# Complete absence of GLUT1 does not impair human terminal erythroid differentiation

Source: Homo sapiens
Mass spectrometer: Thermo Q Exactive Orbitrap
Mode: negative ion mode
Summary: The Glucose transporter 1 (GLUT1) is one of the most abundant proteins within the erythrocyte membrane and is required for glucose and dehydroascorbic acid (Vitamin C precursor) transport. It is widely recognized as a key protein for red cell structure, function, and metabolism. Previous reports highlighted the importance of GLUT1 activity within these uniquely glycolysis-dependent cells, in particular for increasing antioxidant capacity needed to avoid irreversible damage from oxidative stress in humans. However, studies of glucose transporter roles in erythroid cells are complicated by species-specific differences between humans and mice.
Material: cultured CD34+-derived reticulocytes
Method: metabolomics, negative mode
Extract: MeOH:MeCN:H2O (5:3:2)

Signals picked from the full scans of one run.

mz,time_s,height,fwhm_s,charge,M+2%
138.9862,238,4.8e3,12,-,-
266.9417,238,4.0e3,8,-,-
140.0340,238,2.5e3,3,-,-
191.1068,238,1.9e3,5,-,-
257.8462,238,3.6e3,9,-,-
302.8904,238,3.4e3,7,-,-
82.0395,238,2.8e3,3,-,-
138.9402,239,3.6e3,8,-,-
342.0441,239,2.9e3,8,-,-
238.9004,239,2.5e3,3,-,-
121.9426,239,4.1e3,10,-,-
262.8526,239,2.6e3,7,-,-
206.9669,239,2.5e3,4,-,-
302.9393,239,2.4e3,4,-,-
278.8842,239,2.2e3,2,-,-
136.8975,240,3.4e3,3,-,-
207.8974,240,3.2e3,7,-,-
179.9021,240,3.1e3,11,-,-
278.8281,240,2.9e3,3,-,-
113.0593,240,2.6e3,5,-,-
220.9130,240,3.4e4,9,-,-
100.9841,240,3.0e4,19,-,-
122.9661,240,1.4e4,10,-,-
200.9538,240,1.3e4,11,-,-
262.9550,240,1.0e4,9,-,-
164.9770,240,1.0e4,7,-,-
196.8683,240,9.1e3,8,-,-
198.9307,240,8.4e3,18,-,-
101.9794,240,8.0e3,9,-,-
206.9492,240,4.6e3,9,-,-
129.0179,240,4.1e3,12,-,-
156.9638,240,3.7e3,12,-,-
210.9175,240,3.6e3,6,-,-
221.9131,240,3.6e3,7,-,-
342.8533,240,2.7e3,10,-,-
463.1133,240,2.2e3,4,-,-
176.9827,241,2.5e4,18,-,-
178.9020,241,2.3e4,9,-,-
164.9559,241,2.1e4,19,-,-
204.9125,241,1.9e4,11,-,-
244.8744,241,1.7e4,8,-,-
182.9877,241,1.1e4,8,-,-
326.9087,241,1.1e4,8,-,-
268.9421,241,9.6e3,9,-,-
223.0197,241,6.4e3,7,-,-
238.8845,241,3.8e3,8,-,-
226.9310,241,3.7e3,10,-,-
158.9430,241,2.8e3,10,-,-
198.9356,241,2.6e3,12,-,-
249.9555,241,2.4e3,13,-,-
84.9891,242,6.9e4,17,-,-
228.9314,242,6.0e4,9,-,-
190.9541,242,5.9e4,12,-,-
181.0084,242,4.3e4,10,-,-
188.9384,242,3.4e4,7,-,-
286.9736,242,3.0e4,7,-,-
180.9252,242,2.9e4,11,-,-
222.9362,242,2.5e4,9,-,-
206.8972,242,2.4e4,11,-,-
256.9266,242,2.1e4,9,-,-
220.9440,242,1.9e4,9,-,-
244.9055,242,1.9e4,9,-,-
134.9717,242,1.8e4,22,-,-
262.9291,242,1.7e4,7,-,-
286.9164,242,1.5e4,8,-,-
244.9629,242,1.5e4,8,-,-
178.9330,242,1.5e4,11,-,-
294.9035,242,1.5e4,7,-,-
328.9843,242,1.5e4,6,-,-
143.9902,242,1.3e4,10,-,-
282.9579,242,1.3e4,9,-,-
208.9204,242,1.2e4,12,-,-
260.9055,242,1.1e4,10,-,-
246.8977,242,1.1e4,8,-,-
240.9461,242,1.0e4,14,-,-
104.9523,242,1.0e4,12,-,-
310.8776,242,9.9e3,8,-,-
182.9223,242,9.9e3,8,-,-
304.9398,242,9.7e3,6,-,-
248.9391,242,8.8e3,11,-,-
308.9159,242,8.8e3,11,-,-
224.9333,242,8.4e3,8,-,-
184.9150,242,8.2e3,14,-,-
354.9612,242,7.8e3,8,-,-
108.0052,242,7.8e3,6,-,-
272.9005,242,7.7e3,7,-,-
209.0036,242,7.4e3,9,-,-
198.9651,242,7.3e3,15,-,-
392.8808,242,7.3e3,6,-,-
328.9009,242,7.1e3,9,-,-
326.8778,242,6.6e3,7,-,-
302.9162,242,6.6e3,9,-,-
284.8672,242,6.5e3,7,-,-
302.9476,242,6.4e3,8,-,-
458.9098,242,6.3e3,6,-,-
138.9976,242,6.3e3,11,-,-
352.8627,242,6.2e3,9,-,-
258.9129,242,6.0e3,5,-,-
288.9318,242,5.7e3,6,-,-
434.9483,242,5.6e3,9,-,-
150.9613,242,5.5e3,13,-,-
260.8485,242,5.2e3,9,-,-
368.8934,242,4.9e3,6,-,-
288.9008,242,4.8e3,8,-,-
354.9038,242,4.7e3,9,-,-
248.8947,242,4.7e3,5,-,-
330.9998,242,4.3e3,6,-,-
202.9518,242,4.3e3,7,-,-
164.9629,242,4.1e3,10,-,-
444.8940,242,4.1e3,7,-,-
218.8948,242,4.1e3,6,-,-
236.8611,242,3.7e3,11,-,-
344.9580,242,3.6e3,10,-,-
254.9261,242,3.6e3,11,-,-
278.9031,242,3.5e3,10,-,-
200.8885,242,3.4e3,9,-,-
224.9153,242,3.4e3,10,-,-
364.9606,242,3.3e3,6,-,-
326.9661,242,3.2e3,8,-,-
320.9135,242,3.1e3,7,-,-
384.8672,242,3.0e3,3,-,-
474.9408,242,2.9e3,7,-,-
474.8836,242,2.9e3,7,-,-
207.9444,242,2.7e3,14,-,-
114.0546,242,2.5e3,5,-,-
284.9159,242,2.4e3,5,-,-
342.9092,242,2.3e3,6,-,-
247.9374,242,2.1e3,5,-,-
246.9809,242,5.6e4,9,1,-
270.9423,242,4.3e4,7,-,-
166.9927,242,3.6e4,11,-,-
310.9349,242,3.0e4,7,-,-
102.9553,242,2.9e4,16,-,-
268.9243,242,2.0e4,6,-,-
334.8962,242,1.7e4,7,-,-
352.9456,242,1.6e4,8,-,-
220.9182,242,8.9e3,7,-,-
290.9242,242,7.2e3,8,-,-
248.9132,242,7.1e3,9,-,-
186.9380,242,5.1e3,12,-,-
408.9120,242,4.8e3,6,-,-
178.9783,242,4.7e3,10,-,-
420.9327,242,4.5e3,7,-,-
312.8932,242,4.4e3,11,-,-
260.9756,242,4.4e3,8,-,-
264.9261,242,4.3e3,7,-,-
482.8706,242,4.2e3,4,-,-
194.9878,242,4.2e3,9,-,-
244.8973,242,4.0e3,7,-,-
440.8598,242,3.9e3,6,-,-
142.9949,242,3.8e3,8,-,-
410.9044,242,3.8e3,7,-,-
410.9872,242,3.8e3,7,-,-
330.9425,242,3.7e3,6,-,-
368.8363,242,3.4e3,7,-,-
182.9667,242,3.0e3,6,-,-
168.9719,242,3.0e3,14,-,-
366.8707,242,2.9e3,7,-,-
186.9286,242,2.9e3,6,-,-
396.8883,242,2.3e3,6,-,-
456.8345,242,2.3e3,5,-,-
434.8655,242,2.2e3,7,-,-
232.9651,243,4.5e4,11,-,-
376.9066,243,1.4e4,7,-,-
338.9297,243,1.3e4,7,-,-
400.8677,243,1.0e4,6,-,-
286.8905,243,9.6e3,8,-,-
230.9471,243,9.3e3,8,-,-
416.8993,243,8.7e3,6,-,-
368.9192,243,7.4e3,7,-,-
198.8915,243,5.9e3,6,-,-
258.9422,243,5.8e3,10,-,-
302.8643,243,4.4e3,6,-,-
350.9450,243,3.7e3,5,-,-
345.0154,243,3.5e3,10,-,-
460.9254,243,3.2e3,6,-,-
284.8982,243,3.1e3,6,-,-
394.8960,243,2.8e3,10,-,-
372.9270,243,2.7e3,7,-,-
354.8595,243,2.2e3,4,-,-
272.9581,243,2.2e4,11,-,-
218.9493,243,1.6e4,13,-,-
314.9687,243,1.3e4,9,-,-
296.9191,243,1.3e4,9,-,-
392.9381,243,1.0e4,8,-,-
368.9767,243,8.3e3,7,-,-
129.9744,243,7.5e3,15,-,-
350.8700,243,7.0e3,7,-,-
378.9223,243,6.4e3,7,-,-
416.8417,243,4.9e3,9,-,-
432.8728,243,4.8e3,6,-,-
314.8855,243,4.2e3,8,-,-
305.0230,243,4.2e3,5,-,-
392.8547,243,3.7e3,6,-,-
344.8749,243,2.9e3,10,-,-
144.9742,243,2.9e3,5,-,-
340.9454,243,2.8e3,9,-,-
378.8650,243,2.6e3,5,-,-
128.9792,243,2.3e3,10,-,-
287.9773,243,2.3e3,4,-,-
